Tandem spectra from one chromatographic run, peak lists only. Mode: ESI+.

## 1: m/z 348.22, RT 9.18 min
Peak m/z|Rel. Int.
218.0686|0.03
234.2092|0.06
260.1907|0.04
271.0139|0.03
274.1259|0.04
276.1627|0.03
286.2230|0.07
288.1681|0.09
289.1447|0.05
290.1959|0.04
298.1836|0.06
302.1236|0.14
302.9504|0.04
304.1504|0.15
312.1632|0.13
313.1689|0.05
316.1528|0.11
320.0201|0.10
329.4073|0.05
330.1786|1.00
331.0486|0.26
338.8686|0.04

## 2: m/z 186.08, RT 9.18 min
Peak m/z|Rel. Int.
59.8884|0.01
86.0394|0.01
87.9054|0.01
96.8898|0.01
100.1194|0.02
113.9726|0.01
123.9859|0.02
125.9548|0.21
126.9986|0.09
128.0921|0.02
137.9781|0.06
139.9434|0.06
141.9792|0.04
144.0554|0.21
154.1549|0.02
157.1464|0.01
158.0484|0.03
168.0452|1.00
169.0625|0.07
183.9682|0.01

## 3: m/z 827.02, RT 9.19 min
Peak m/z|Rel. Int.
295.8288|0.07
355.9128|0.08
396.0106|0.08
477.4456|0.08
486.8824|0.08
635.1119|0.10
685.6111|0.09
696.0713|0.12
699.4691|0.09
746.5402|0.12
754.6464|0.20
764.4702|0.27
765.2675|0.12
781.3295|0.10
782.7950|0.14
783.3829|0.33
790.1324|0.44
791.3273|0.07
798.3213|0.10
808.2123|0.95
808.9852|1.00
809.6807|0.10

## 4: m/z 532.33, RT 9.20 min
Peak m/z|Rel. Int.
370.2837|1.00
371.3406|0.26
396.3941|0.04
400.3020|0.30
401.3142|0.07
412.4079|0.02
414.3530|0.03
430.3287|0.44
431.4274|0.15
470.2928|0.05
471.6698|0.02
472.3219|0.04
473.2713|0.04
478.4054|0.02
486.1049|0.04
488.2574|0.04
489.0548|0.05
496.2084|0.05
496.9745|0.03
514.0744|0.44
515.0495|0.24
523.5881|0.03

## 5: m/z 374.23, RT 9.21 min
Peak m/z|Rel. Int.
220.1491|0.05
229.2235|0.06
272.1378|0.05
286.3414|0.09
294.3329|0.06
298.2625|0.06
310.2069|0.06
312.2396|0.19
313.2384|0.07
314.0685|0.05
316.1650|0.06
328.0614|0.17
329.1297|0.13
330.1895|0.67
331.1494|0.26
338.0811|0.14
338.9791|0.10
344.0558|0.05
355.1129|0.10
356.1408|1.00
357.0650|0.53
364.7285|0.07

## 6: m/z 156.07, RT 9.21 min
Peak m/z|Rel. Int.
59.9190|0.03
72.0528|0.03
73.0425|0.09
81.0629|0.02
82.9546|0.01
86.0584|0.06
93.8994|0.03
95.9873|0.10
97.0894|0.03
98.0350|0.06
99.1202|0.01
109.9339|0.41
110.9901|0.05
111.9733|0.05
113.8885|1.00
115.0624|0.05
124.0821|0.03
127.0870|0.04
127.9231|0.25
137.8512|1.00
139.0715|0.34

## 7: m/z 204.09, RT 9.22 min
Peak m/z|Rel. Int.
122.1246|0.01
125.9242|0.59
127.0086|0.01
135.0239|0.02
138.0731|0.10
143.9705|0.05
145.0738|0.03
146.9626|0.03
147.8762|0.05
148.9884|0.02
158.0519|0.04
159.1117|0.02
159.8465|0.03
160.8531|0.04
162.0760|0.11
162.8169|0.02
167.9344|0.44
174.2141|0.02
176.0608|0.11
186.0415|1.00
187.0086|0.06
189.1106|0.03

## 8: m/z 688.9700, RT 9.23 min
Peak m/z|Rel. Int.
322.0011|0.05
529.2768|0.06
541.9437|0.06
545.5873|0.06
561.4553|0.05
592.1855|0.08
625.0024|0.04
627.2150|0.10
628.0998|0.07
635.5051|0.12
642.2068|0.13
643.4285|0.09
644.2480|0.15
645.2570|0.29
652.1098|0.24
652.6317|0.10
653.1942|0.24
665.4863|0.06
669.7649|0.07
670.3123|0.92
671.1949|1.00
672.1281|0.13

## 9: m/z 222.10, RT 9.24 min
Peak m/z|Rel. Int.
88.0042|0.09
98.0470|0.06
102.0982|0.02
115.9811|0.12
129.9626|0.13
144.0216|0.05
148.0306|0.43
158.0650|0.02
161.9576|0.02
163.1232|0.06
176.0155|0.04
177.1037|0.04
178.0930|0.03
178.9447|0.03
180.0613|0.08
190.1148|0.03
190.9902|0.02
194.0595|0.06
202.9591|0.06
204.0461|1.00
205.0143|0.09
207.0847|0.02

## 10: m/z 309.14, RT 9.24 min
Peak m/z|Rel. Int.
119.9196|0.11
180.0134|1.00
217.2012|0.03
219.2678|0.04
227.1657|0.04
246.2328|0.04
247.1666|0.06
248.2293|0.05
249.1732|0.08
262.1096|0.11
263.0799|0.14
264.0269|0.03
265.0678|0.09
267.0087|0.04
272.1502|0.05
273.1057|0.07
274.1334|0.03
277.1142|0.05
280.9187|0.07
290.2346|0.37
291.0317|0.81
292.0546|0.19

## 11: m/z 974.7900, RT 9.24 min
Peak m/z|Rel. Int.
560.7789|0.07
583.1141|0.08
633.9849|0.09
638.1953|0.09
681.8427|0.07
721.1368|0.13
724.2310|0.34
777.1700|0.10
815.2811|0.11
827.7337|0.10
870.9825|0.07
894.4008|0.09
921.2245|0.11
924.0346|0.09
930.4207|0.28
931.4201|0.06
938.3732|0.08
939.0715|0.10
943.0698|0.17
955.7219|0.31
956.2692|1.00
957.3495|0.26

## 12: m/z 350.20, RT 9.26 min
Peak m/z|Rel. Int.
176.1038|0.03
178.1916|0.11
220.0829|1.00
221.1359|0.12
260.1409|0.04
262.1679|0.03
274.3034|0.10
275.2104|0.03
278.2161|0.03
288.0817|0.10
290.2450|0.06
304.1504|0.15
305.1487|0.07
306.1830|0.36
307.2330|0.03
314.0487|0.09
315.0164|0.05
318.1683|0.04
331.1694|0.04
332.1476|0.99
333.0490|0.26
340.9700|0.04

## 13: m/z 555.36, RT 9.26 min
Peak m/z|Rel. Int.
423.2226|0.01
424.2651|1.00
431.3901|0.02
451.4881|0.01
476.4128|0.01
492.1349|0.01
493.2277|0.02
494.1678|0.03
509.1577|0.02
510.1808|0.04
511.1406|0.06
512.1951|0.03
519.0974|0.08
520.1049|0.05
522.9893|0.01
523.9316|0.02
536.4969|0.05
537.1086|0.31
538.2106|0.18
545.4969|0.01
546.1009|0.03
546.7884|0.01

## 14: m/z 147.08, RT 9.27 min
Peak m/z|Rel. Int.
54.9467|0.14
68.9842|0.16
76.9054|0.17
80.9547|0.02
85.0010|1.00
86.9210|0.06
90.8992|0.07
95.1056|0.06
96.9247|0.88
100.9201|0.03
105.9142|0.02
111.0311|0.02
117.1415|0.10
119.0830|0.23
120.0076|0.05
125.8992|0.06
129.0356|0.23
129.9253|0.03

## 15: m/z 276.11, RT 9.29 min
Peak m/z|Rel. Int.
159.1935|0.04
175.1265|0.04
189.1398|0.06
206.1417|0.04
213.0627|0.15
214.1784|0.03
216.0691|0.06
217.9346|0.04
220.0091|0.05
229.0436|0.04
230.0427|0.25
231.1294|0.05
232.0815|0.14
232.9407|0.07
234.1539|0.05
240.9423|0.04
244.9325|0.03
246.1954|0.05
248.1628|0.08
257.0905|0.06
258.0923|1.00
259.1405|0.31

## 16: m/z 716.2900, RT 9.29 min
Peak m/z|Rel. Int.
483.9813|0.05
536.5645|0.05
564.1659|0.05
592.9405|0.04
607.0252|0.04
616.1682|0.04
618.1115|0.05
636.0824|0.06
653.9036|0.06
654.5557|0.07
662.0603|0.04
672.1455|0.19
680.0983|0.16
681.4026|0.06
684.2133|0.06
685.0762|0.05
697.3928|0.08
698.1679|1.00
699.1683|0.23
703.3159|0.05
706.8435|0.07
707.9611|0.13

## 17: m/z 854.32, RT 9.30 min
Peak m/z|Rel. Int.
426.2950|0.08
503.2699|0.17
540.1990|0.11
721.9411|0.11
737.0629|0.07
748.6406|0.09
754.1257|0.08
756.2431|0.12
793.1296|0.08
800.8766|0.09
803.9506|0.10
810.2317|0.41
812.8405|0.10
815.2271|0.09
818.6477|0.15
822.2876|0.13
826.5839|0.07
833.7358|0.16
835.0250|0.27
836.0760|1.00
837.2319|0.22
845.0262|0.12

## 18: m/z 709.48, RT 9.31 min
Peak m/z|Rel. Int.
501.8550|0.14
528.9575|0.04
546.0513|0.04
553.2422|0.05
581.1683|0.04
619.2013|0.09
629.2126|0.05
647.3005|0.04
648.2368|0.06
649.5570|0.04
655.2072|0.05
663.0431|0.06
664.1724|0.11
665.1790|0.27
666.2171|0.05
673.0534|0.14
673.6146|0.08
674.2717|0.11
681.2886|0.05
691.0682|1.00
692.1314|0.52
699.5752|0.06

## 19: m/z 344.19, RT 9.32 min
Peak m/z|Rel. Int.
148.0603|1.00
243.0979|0.17
258.1932|0.02
270.1030|0.02
280.0428|0.03
282.2669|0.03
284.1160|0.04
286.1705|0.03
298.1136|0.06
299.1134|0.03
300.1565|0.05
301.3661|0.02
308.1425|0.06
309.2320|0.02
312.0439|0.03
316.1688|0.03
325.2897|0.05
326.2215|0.59
327.1390|0.15
334.6886|0.02
335.3611|0.02
344.1857|0.08

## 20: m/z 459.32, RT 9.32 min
Peak m/z|Rel. Int.
245.2723|0.03
328.2499|0.03
333.2478|0.04
378.0934|0.05
386.1677|0.04
397.1823|0.10
398.2912|0.04
400.1435|0.04
413.1153|0.18
414.1774|0.07
415.1624|0.09
416.2611|0.07
423.1619|0.15
424.0160|0.12
427.1719|0.06
428.0750|0.05
431.7477|0.04
440.4038|0.10
441.1516|1.00
442.1576|0.56
443.2255|0.03
450.6998|0.05

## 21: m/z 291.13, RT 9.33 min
Peak m/z|Rel. Int.
161.1464|0.04
191.0086|0.04
205.2118|0.03
217.0498|0.06
220.1592|0.04
220.9882|0.03
227.0674|0.03
231.0276|0.06
232.0277|0.06
233.1540|0.03
244.2342|0.04
245.0500|0.34
246.0433|0.09
247.1004|0.11
248.1912|0.03
254.9944|0.04
259.0565|0.06
263.1431|0.09
272.1452|0.19
273.0840|1.00
274.1302|0.22
282.1757|0.03

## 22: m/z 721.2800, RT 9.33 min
Peak m/z|Rel. Int.
372.2131|0.09
456.3909|0.05
469.8607|0.04
478.1676|0.04
487.6887|0.06
553.1825|0.06
613.5084|0.04
624.1690|0.06
641.3025|0.05
658.9299|0.11
659.8140|0.05
667.0462|0.06
677.0693|0.29
678.0076|0.05
684.0643|0.07
685.0822|0.22
686.1681|0.09
689.2086|0.08
694.5197|0.06
702.2925|0.10
703.1850|1.00
704.1997|0.18

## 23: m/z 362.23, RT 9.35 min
Peak m/z|Rel. Int.
205.1782|0.05
216.0790|0.03
232.1680|0.03
234.1980|0.04
289.0737|0.05
298.9837|0.04
299.9906|0.05
301.1475|0.04
302.0737|0.07
303.1989|0.07
308.2999|0.03
316.0827|0.12
317.1794|0.07
318.1381|0.13
319.0621|0.07
320.3284|0.03
326.2223|0.12
327.0876|0.08
330.1287|0.07
334.1975|0.06
344.1313|1.00
345.0562|0.42

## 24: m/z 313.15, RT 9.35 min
Peak m/z|Rel. Int.
120.0008|0.67
166.0481|0.21
205.0615|0.03
213.1615|0.03
216.2103|0.03
235.0871|0.03
248.9030|0.03
249.9039|0.03
250.9868|0.04
253.0298|0.07
267.1002|0.20
268.1510|0.04
269.1476|0.13
270.1756|0.06
271.2932|0.03
277.0687|0.14
281.2350|0.05
285.2299|0.06
291.2347|0.05
295.0812|1.00
296.0428|0.21
304.2250|0.03

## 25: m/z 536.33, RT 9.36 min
Peak m/z|Rel. Int.
218.9854|0.03
289.2216|0.04
309.2162|0.04
438.3778|0.03
456.0723|0.03
459.2433|0.05
464.8509|0.04
474.2875|0.05
476.0816|0.04
483.0533|0.27
490.2345|0.06
492.2260|0.18
493.2465|0.08
500.0220|0.10
500.5514|0.04
501.1073|0.12
505.3278|0.03
513.6732|0.04
514.7810|0.03
518.1706|1.00
519.0993|0.54
527.2936|0.04

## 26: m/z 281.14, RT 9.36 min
Peak m/z|Rel. Int.
166.0216|0.04
180.1126|0.03
206.0909|0.03
207.1378|0.04
217.0782|0.04
219.1591|0.03
221.1782|0.05
223.0466|0.03
235.0521|0.11
236.0254|0.06
237.0860|0.09
239.1175|0.08
242.1900|0.03
243.2210|0.04
244.9110|0.08
249.2204|0.07
251.2387|0.05
253.2047|0.09
262.3210|0.18
263.0651|1.00
263.9865|0.07
272.2253|0.04

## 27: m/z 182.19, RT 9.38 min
Peak m/z|Rel. Int.
82.9410|0.06
98.0761|0.01
99.9339|1.00
140.0381|0.03
164.0156|0.11
164.9635|0.02

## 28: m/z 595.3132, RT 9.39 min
Peak m/z|Rel. Int.
217.0212|0.04
218.1750|0.04
219.1694|0.03
398.3324|0.05
412.2349|0.04
454.2915|0.04
468.0894|0.10
505.5431|0.04
506.4908|0.03
507.4212|0.05
534.5056|0.08
541.1072|0.05
541.6648|0.04
549.1013|0.08
551.1461|0.15
552.0928|0.04
555.9774|0.04
559.1465|0.17
560.2279|0.06
576.1232|0.11
577.0572|0.99
578.0920|1.00

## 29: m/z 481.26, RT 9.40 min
Peak m/z|Rel. Int.
392.1469|0.04
399.1189|0.04
418.1486|0.05
419.1288|0.07
420.1157|0.04
421.2632|0.07
434.1917|0.04
435.1049|0.14
436.2170|0.12
437.1655|0.20
444.1124|0.08
445.1629|0.19
446.1103|0.06
448.9808|0.06
451.0368|0.04
453.2194|0.05
462.2173|0.45
463.1150|1.00
464.2196|0.37
472.2174|0.04

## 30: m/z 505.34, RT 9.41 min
Peak m/z|Rel. Int.
177.0576|0.04
177.9788|0.01
265.0960|0.03
266.0666|0.02
310.0008|0.02
353.2116|0.02
354.0971|0.02
372.1891|0.04
414.9672|0.01
416.2185|0.03
441.5149|0.02
443.2288|0.03
445.3075|0.01
459.0866|0.37
460.1114|1.00
461.2061|0.06
462.0698|0.02
469.2201|0.04
470.0585|0.03
487.1317|0.34
488.1365|0.13
496.4003|0.01

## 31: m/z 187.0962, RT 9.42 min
Peak m/z|Rel. Int.
88.0201|0.02
114.9111|0.04
126.9399|0.06
128.1697|0.03
128.9741|0.01
129.9647|0.02
141.0149|0.13
142.0689|0.04
143.0698|0.04
145.0634|0.10
145.9204|0.11
155.0049|0.04
159.0754|0.07
160.1177|0.03
169.0257|1.00
170.0608|0.04
178.1498|0.01

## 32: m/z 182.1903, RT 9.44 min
Peak m/z|Rel. Int.
83.8785|0.01
85.0398|0.01
93.0368|0.03
95.0237|0.01
99.0340|0.01
99.9542|0.21
101.0109|0.18
119.0003|0.01
121.0178|0.01
123.1021|0.13
124.9031|0.05
137.0704|0.03
138.1033|0.03
139.0313|0.01
140.9421|0.05
146.9792|0.02
151.0297|0.02
152.9780|0.50
155.0063|0.06
164.9511|1.00
165.7952|0.04

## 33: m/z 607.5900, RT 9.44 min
Peak m/z|Rel. Int.
417.1559|0.04
480.8959|0.05
511.5475|0.05
534.6749|0.04
545.0994|0.06
546.1842|0.08
548.3728|0.04
553.2922|0.08
561.2433|0.07
562.1718|0.11
563.1652|0.23
564.1850|0.09
571.0710|0.11
572.0598|0.13
577.2549|0.05
579.2078|0.04
589.1771|1.00
590.1656|0.75
591.1929|0.06
597.7160|0.08
598.4288|0.08
599.5496|0.06

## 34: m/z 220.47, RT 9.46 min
Peak m/z|Rel. Int.
138.0481|0.03
148.0235|0.07
159.1723|0.04
160.0587|0.03
161.0037|0.06
163.1316|0.04
164.0507|0.04
174.0580|0.15
175.1290|0.14
176.0593|0.12
176.9734|0.17
178.0495|0.12
179.1222|0.11
190.1031|0.04
190.9225|0.09
192.0852|0.11
193.0859|0.20
199.7952|0.04
202.0444|1.00
203.0559|0.78
204.0604|0.10
211.2477|0.03

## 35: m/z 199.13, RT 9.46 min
Peak m/z|Rel. Int.
94.9198|0.03
97.0080|0.09
99.9299|0.02
106.9227|0.03
110.9664|0.02
121.1014|0.04
121.9077|0.02
125.0251|0.03
126.9800|0.02
139.0164|0.06
139.9857|0.03
140.9434|0.02
153.0707|0.13
155.0772|0.12
157.1689|0.05
157.8424|0.17
163.1043|0.13
166.8432|0.03
170.9670|0.06
181.0435|1.00
181.9759|0.08
184.1630|0.03

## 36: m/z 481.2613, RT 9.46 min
Peak m/z|Rel. Int.
356.1400|0.04
377.7206|0.04
381.1859|0.04
402.2649|0.04
406.9134|0.04
418.2362|0.06
420.2586|0.06
421.3109|0.08
422.4239|0.05
428.0588|0.07
435.3158|0.04
436.0486|0.08
437.1513|0.07
438.2684|0.15
439.2207|0.07
446.2390|0.23
447.1991|0.13
460.1539|0.04
463.2367|0.27
464.1810|1.00
465.0871|0.37
466.3599|0.04

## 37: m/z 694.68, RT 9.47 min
Peak m/z|Rel. Int.
495.4026|0.04
594.3746|0.05
613.4549|0.04
622.2110|0.04
624.3590|0.04
632.5092|0.16
633.2442|0.12
636.1935|0.08
644.4756|0.04
649.2408|0.09
649.8090|0.05
650.3841|0.26
651.2404|0.13
658.3575|0.20
659.2725|0.11
662.5126|0.04
672.2735|0.09
673.1194|0.06
676.2174|1.00
677.2641|0.83
678.2375|0.06
685.2379|0.13

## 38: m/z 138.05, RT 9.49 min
Peak m/z|Rel. Int.
81.9368|0.02
94.9520|0.01
95.9780|0.16
97.0162|0.02
109.9492|0.05
119.9502|1.00
121.0925|0.04

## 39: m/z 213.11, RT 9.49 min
Peak m/z|Rel. Int.
88.1102|0.02
121.0923|0.02
124.1146|0.01
125.0057|0.02
127.0461|0.02
135.0017|0.04
149.0418|0.03
153.0216|0.05
154.1892|0.03
154.9098|0.16
156.8435|0.02
166.1111|0.02
166.9760|0.12
169.1603|0.04
171.1366|0.04
176.8651|0.06
181.1407|0.05
185.0167|0.25
193.8163|0.05
194.9728|1.00
196.0251|0.11
197.9611|0.02

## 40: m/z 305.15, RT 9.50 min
Peak m/z|Rel. Int.
161.1001|0.03
205.0322|0.03
216.0949|0.03
244.2030|0.05
245.1475|0.17
246.0835|0.06
259.1304|0.21
260.0970|0.07
261.1607|0.16
263.1591|0.05
267.1565|0.03
269.2215|0.11
270.1141|0.03
273.2852|0.04
275.1817|0.23
276.0503|0.03
276.8922|0.07
282.8525|0.03
286.2409|0.22
287.1184|1.00
288.0556|0.23
295.8522|0.08

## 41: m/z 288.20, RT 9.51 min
Peak m/z|Rel. Int.
133.9722|0.05
155.0812|0.03
165.1229|0.02
172.0221|0.08
174.0488|0.03
198.0235|0.05
200.1055|0.22
214.1337|0.06
216.1753|0.03
226.1772|0.03
228.1326|0.04
242.1343|0.40
243.1544|0.10
244.1974|0.06
245.1857|0.04
252.2280|0.03
256.0542|0.03
260.0596|0.05
270.1546|1.00
271.0356|0.19
272.9523|0.03
288.1975|0.80

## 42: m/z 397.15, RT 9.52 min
Peak m/z|Rel. Int.
240.9831|0.03
247.0469|0.03
324.7777|0.03
333.0158|0.04
335.2014|0.07
336.1597|0.04
337.0443|0.05
343.1532|0.04
351.0999|0.12
352.0602|0.06
353.0657|0.13
361.2151|0.13
365.1774|0.05
366.9805|0.04
368.0282|0.03
369.1631|0.06
375.4549|0.03
378.3731|0.13
379.1013|1.00
380.2310|0.16
382.2979|0.03
388.0313|0.05

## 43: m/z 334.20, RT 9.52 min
Peak m/z|Rel. Int.
204.1436|0.06
215.0282|0.03
242.1624|0.03
244.2120|0.04
247.0509|0.04
248.1435|0.04
252.0778|0.04
262.1264|0.04
272.1511|0.11
274.2096|0.09
281.2533|0.04
287.1818|0.07
288.2090|0.24
289.2411|0.05
290.1609|0.13
291.2353|0.05
298.0917|0.10
299.1225|0.03
302.2739|0.04
306.1818|0.07
316.1514|1.00
317.1952|0.27

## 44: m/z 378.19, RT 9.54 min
Peak m/z|Rel. Int.
276.2930|0.01
280.3267|0.01
286.1740|0.01
288.2653|0.04
290.2249|0.02
304.2081|0.01
305.2724|0.02
314.0443|0.03
315.1609|0.01
315.9476|0.02
318.1472|0.02
332.1914|0.06
333.1577|0.05
334.1267|0.08
335.0671|0.02
342.1120|0.06
343.1040|0.02
350.1582|0.03
359.2176|0.18
360.1725|1.00
361.0690|0.25
369.3458|0.01

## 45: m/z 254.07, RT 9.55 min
Peak m/z|Rel. Int.
87.9678|0.13
102.0668|0.06
129.9221|0.05
148.0944|0.12
162.0957|0.11
164.0030|0.06
178.9880|0.05
180.0833|0.75
193.1524|0.06
194.1473|0.14
194.8794|0.05
198.1379|0.05
207.0779|0.07
208.1074|0.12
210.2292|0.12
212.0284|0.05
218.2072|0.04
219.0333|0.04
225.1801|0.05
235.1230|0.24
236.0396|1.00
237.1635|0.20

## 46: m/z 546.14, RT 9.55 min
Peak m/z|Rel. Int.
431.2806|0.04
467.2307|0.04
482.0102|0.05
483.3699|0.07
486.2853|0.06
492.1422|0.03
498.9580|0.04
500.2424|0.12
501.1809|0.09
501.9252|0.09
502.4663|0.08
503.3795|0.04
509.1059|0.06
510.1512|0.16
510.8751|0.04
513.2386|0.03
514.1596|0.06
527.2841|0.57
528.1866|1.00
529.1201|0.23
536.0651|0.04
536.7686|0.08

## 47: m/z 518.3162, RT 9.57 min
Peak m/z|Rel. Int.
294.9295|0.04
322.2430|0.04
429.0677|0.06
454.0603|0.05
455.0679|0.13
456.2674|0.07
457.2391|0.07
464.4747|0.04
465.1062|0.05
472.1360|0.12
473.1206|0.76
474.2496|0.16
475.0819|0.05
482.1469|0.21
483.1197|0.04
485.8717|0.03
497.0737|0.03
499.2755|0.03
500.1120|1.00
501.1614|0.48
508.8989|0.06
509.7747|0.06

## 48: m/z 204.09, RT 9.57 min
Peak m/z|Rel. Int.
83.9118|0.01
120.0400|0.04
125.9476|0.53
128.0683|0.07
128.9165|0.02
134.0130|0.01
138.0172|0.07
144.0786|0.02
145.1085|0.03
148.1140|0.07
156.9589|0.01
158.0271|0.08
160.1086|0.02
161.0802|0.04
161.9952|0.05
167.9821|0.31
175.0813|0.02
176.1468|0.20
185.9906|1.00
187.0501|0.05
189.2266|0.01
194.8908|0.02

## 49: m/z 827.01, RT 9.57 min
Peak m/z|Rel. Int.
289.0074|0.06
474.9120|0.06
560.2460|0.06
593.2089|0.06
651.9262|0.08
662.1813|0.08
663.2001|0.07
669.2695|0.07
679.4382|0.09
728.3389|0.10
764.3358|0.11
765.5793|0.08
766.2212|0.07
773.2507|0.11
781.9555|0.14
782.4726|0.22
790.2873|0.16
791.1547|0.11
796.1687|0.07
808.0688|0.67
809.0994|1.00
810.1331|0.18

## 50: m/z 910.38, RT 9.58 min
Peak m/z|Rel. Int.
509.8321|0.16
555.2321|0.09
558.0628|0.07
591.0474|0.12
622.8053|0.09
720.4094|0.08
748.0720|0.08
771.8386|0.11
778.4615|0.11
786.2451|0.07
820.2493|0.08
829.8115|0.15
830.8010|0.21
832.6117|0.24
865.3018|0.22
866.2582|0.40
870.4952|0.11
874.4786|0.14
891.4180|0.38
891.9407|0.90
892.4788|1.00
893.3499|0.38

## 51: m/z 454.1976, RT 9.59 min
Peak m/z|Rel. Int.
176.1181|0.05
178.1064|0.05
220.1339|0.23
248.2062|0.06
262.2017|0.10
263.2009|0.09
276.1379|0.09
334.2104|0.16
335.1747|0.04
348.1198|0.05
392.2101|1.00
393.1312|0.23
400.2310|0.07
408.1732|0.05
409.1930|0.05
410.1664|0.42
411.2401|0.11
418.2389|0.19
419.2465|0.07
435.2042|0.14
436.2090|0.46
437.1403|0.12

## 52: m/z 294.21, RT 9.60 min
Peak m/z|Rel. Int.
118.9733|0.06
161.1408|0.06
179.0307|0.05
199.1210|0.14
203.0853|0.08
213.0746|0.18
216.9639|0.11
223.0803|0.09
231.1188|0.19
232.0329|0.05
234.0898|0.10
241.1133|0.27
247.1589|0.06
248.1271|0.14
249.1444|0.16
250.1810|0.09
252.1352|0.17
258.1618|0.69
259.1894|1.00
262.1894|0.08
276.1294|0.93
277.1525|0.24

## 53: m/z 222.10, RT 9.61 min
Peak m/z|Rel. Int.
72.8745|0.02
87.9511|0.05
98.0399|0.04
116.1121|0.11
130.0043|0.16
144.0358|0.05
147.9943|0.43
157.9532|0.02
162.0137|0.03
164.1122|0.03
166.0174|0.03
176.0061|0.11
178.0851|0.06
179.0344|0.02
179.9955|0.08
185.9483|0.02
190.0831|0.03
194.0525|0.12
202.9474|0.08
204.0430|1.00
204.9288|0.08
213.0299|0.03

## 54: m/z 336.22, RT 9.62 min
Peak m/z|Rel. Int.
180.9362|0.01
196.1882|0.01
222.2519|0.01
234.1254|0.01
244.1210|0.02
246.1301|0.01
262.2379|0.01
272.1840|0.16
273.1288|0.02
274.1948|0.01
276.2171|0.03
290.1754|0.13
291.2444|0.03
292.2152|0.07
300.3096|0.11
301.2149|0.02
304.1217|0.03
308.0260|0.02
313.9236|0.02
318.1721|1.00
319.2176|0.11

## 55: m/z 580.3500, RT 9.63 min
Peak m/z|Rel. Int.
265.1430|0.05
288.3087|0.04
401.7201|0.04
436.8918|0.04
438.1753|0.05
438.9832|0.06
441.2125|0.04
505.1029|0.07
508.0923|0.05
521.0266|0.06
527.0778|0.34
534.1816|0.10
536.1367|0.25
537.2051|0.07
543.5299|0.04
544.3351|0.10
545.0779|0.10
550.2432|0.06
562.0726|1.00
563.1307|0.46
570.6962|0.10
571.2646|0.06

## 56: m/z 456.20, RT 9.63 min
Peak m/z|Rel. Int.
178.0527|0.04
220.1081|0.13
221.1961|0.07
248.1664|0.04
334.3528|0.10
392.0327|0.07
393.1060|0.24
394.1916|0.48
395.0999|0.15
409.1603|0.05
410.1199|0.26
411.1891|0.11
412.1779|0.41
413.2356|0.08
418.3560|0.06
419.2502|0.11
420.1827|0.10
421.1118|0.06
437.2207|0.26
438.2089|1.00
439.0310|0.33
447.3265|0.08

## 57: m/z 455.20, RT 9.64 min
Peak m/z|Rel. Int.
220.0655|0.21
228.0785|0.06
248.1542|0.06
262.1738|0.10
263.0698|0.08
276.2422|0.06
334.3349|0.13
348.0771|0.05
391.1859|0.06
392.1993|0.57
393.0986|0.30
394.2331|0.38
400.2681|0.05
409.1424|0.39
410.2303|0.27
411.2309|0.21
412.2390|0.17
418.2310|0.20
419.1050|0.15
436.1690|0.42
437.1004|1.00
438.1438|0.20

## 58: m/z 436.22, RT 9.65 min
Peak m/z|Rel. Int.
125.9708|0.18
143.1105|0.05
168.0046|0.06
170.0257|0.41
319.1563|0.07
345.0678|0.05
363.0672|0.89
373.2597|0.06
374.1635|0.06
375.2768|0.15
376.2477|0.05
383.1270|0.05
390.2353|0.12
391.0511|0.08
392.2345|0.19
393.1133|0.08
400.1193|0.08
401.0716|0.07
408.0860|0.07
417.2589|0.16
418.1417|1.00
419.1219|0.28

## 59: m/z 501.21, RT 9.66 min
Peak m/z|Rel. Int.
235.1615|0.02
398.3076|0.02
413.3240|0.03
422.3131|0.02
438.1495|0.02
439.3197|0.04
440.3090|0.04
454.0958|0.02
455.0356|0.07
456.1904|0.03
457.1622|0.10
465.0681|0.09
466.1996|0.05
471.1262|0.02
473.3184|0.03
474.3564|0.02
477.6965|0.02
482.2717|0.06
483.1391|1.00
484.0571|0.16
485.1675|0.02
491.9795|0.02

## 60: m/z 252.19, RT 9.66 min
Peak m/z|Rel. Int.
124.0742|0.02
151.9799|0.01
164.0823|0.01
178.1637|0.02
179.0744|0.02
181.8779|0.01
188.1317|0.02
189.1057|0.02
192.2336|0.03
193.1594|0.03
196.0654|0.02
206.0464|0.06
207.1128|0.04
208.0156|0.05
209.1640|0.02
210.1330|0.09
216.0638|0.06
217.0774|0.02
220.1158|0.02
231.1119|0.01
234.0211|1.00
235.1875|0.08

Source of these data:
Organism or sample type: Spheciospongia vesparium
Instrument: 7T LTQ FT Ultra, Thermo Fisher Scientific
Setting: near-shore hard bottom reef
Method: reverse phase LC, positive ESI, FT-ICR
Treatment: exhalent seawater
Material: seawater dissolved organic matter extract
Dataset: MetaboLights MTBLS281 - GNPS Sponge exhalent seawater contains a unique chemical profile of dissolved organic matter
